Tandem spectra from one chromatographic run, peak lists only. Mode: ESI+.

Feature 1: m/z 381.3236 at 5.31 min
m/z|Intensität
135.083|20
149.099|13
151.079|61
163.078|57
165.094|13
175.115|15
247.208|18
257.193|14
275.202|41
292.229|39
346.276|100
347.279|24
363.302|96
364.305|18

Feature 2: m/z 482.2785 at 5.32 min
m/z|Intensität
86.101|18
158.100|30
169.138|18
169.173|14
176.109|100
188.147|40
241.157|42
245.168|30
289.193|74
290.196|14
317.183|23
335.192|96
336.194|14
353.202|73

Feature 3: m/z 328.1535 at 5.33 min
m/z|Intensität
208.102|27
209.109|17
215.110|23
238.113|100
239.119|16
245.120|33
247.119|16
257.122|13
259.118|37
268.124|100
269.128|15
275.131|19
289.129|15
298.135|84

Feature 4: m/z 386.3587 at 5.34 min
m/z|Intensität
72.086|11
95.089|6
107.089|4
121.105|6
133.104|4
135.121|7
145.105|4
332.298|8
350.308|100
351.312|31
353.250|7
367.334|51
368.335|17
371.258|6

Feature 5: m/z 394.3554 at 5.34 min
m/z|Intensität
72.086|4
95.090|6
100.080|100
101.083|6
133.105|5
147.121|4
171.153|9
264.230|6
278.250|38
279.253|8
355.265|4
356.274|5
376.334|5
377.321|15

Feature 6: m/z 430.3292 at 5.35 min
m/z|Intensität
85.033|100
95.090|10
135.120|13
144.105|23
149.135|10
205.199|16
223.208|18
251.203|11
269.213|13
287.225|67
288.229|14
325.240|31
353.235|17
413.309|9

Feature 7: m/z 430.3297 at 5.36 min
m/z|Intensität
85.033|100
109.106|9
135.120|9
144.105|21
149.135|10
205.198|16
223.208|17
251.205|12
287.225|47
288.227|9
325.240|29
353.235|11
356.270|13
413.307|9

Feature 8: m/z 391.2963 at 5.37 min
m/z|Intensität
107.089|21
119.088|18
133.104|29
145.104|24
147.120|46
159.120|38
161.136|50
207.141|24
213.166|31
231.176|24
247.172|17
355.265|100
356.268|24
373.275|16

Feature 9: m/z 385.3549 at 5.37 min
m/z|Intensität
72.085|12
81.076|9
93.074|5
95.090|13
107.090|6
121.106|7
135.120|9
147.119|6
332.301|5
350.306|100
351.310|19
367.335|53
368.335|9
383.247|9

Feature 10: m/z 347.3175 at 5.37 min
m/z|Intensität
107.089|9
119.091|7
133.107|7
241.046|71
242.047|11
243.044|6
258.008|49
259.011|8
260.002|5
299.032|100
300.038|22
301.030|10
330.282|6
345.037|31

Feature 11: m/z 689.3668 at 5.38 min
m/z|Intensität
126.025|6
146.064|12
174.058|8
192.069|15
208.067|6
209.134|4
227.146|9
319.244|12
337.254|36
338.259|11
462.269|100
463.272|32
464.269|7
653.326|4

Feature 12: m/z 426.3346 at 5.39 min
m/z|Intensität
147.120|5
159.120|4
199.151|5
213.166|7
227.183|3
245.156|8
247.171|6
254.206|3
261.187|4
337.255|4
355.265|100
356.269|23
357.271|3
373.276|13

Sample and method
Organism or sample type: Mus musculus
Mass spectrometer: impact
Method: LC-MS C18 positive ESI, maXis Impact
Health: healthy
Infection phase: post
Material: feces
Time: day 28 post-infection
Treatment: uninfected control
Latitude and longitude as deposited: 32.84 N, 117.26 W
Extract: 50% methanol
Keywords: Chagas, fecal, Trypanosoma cruzi
Accession: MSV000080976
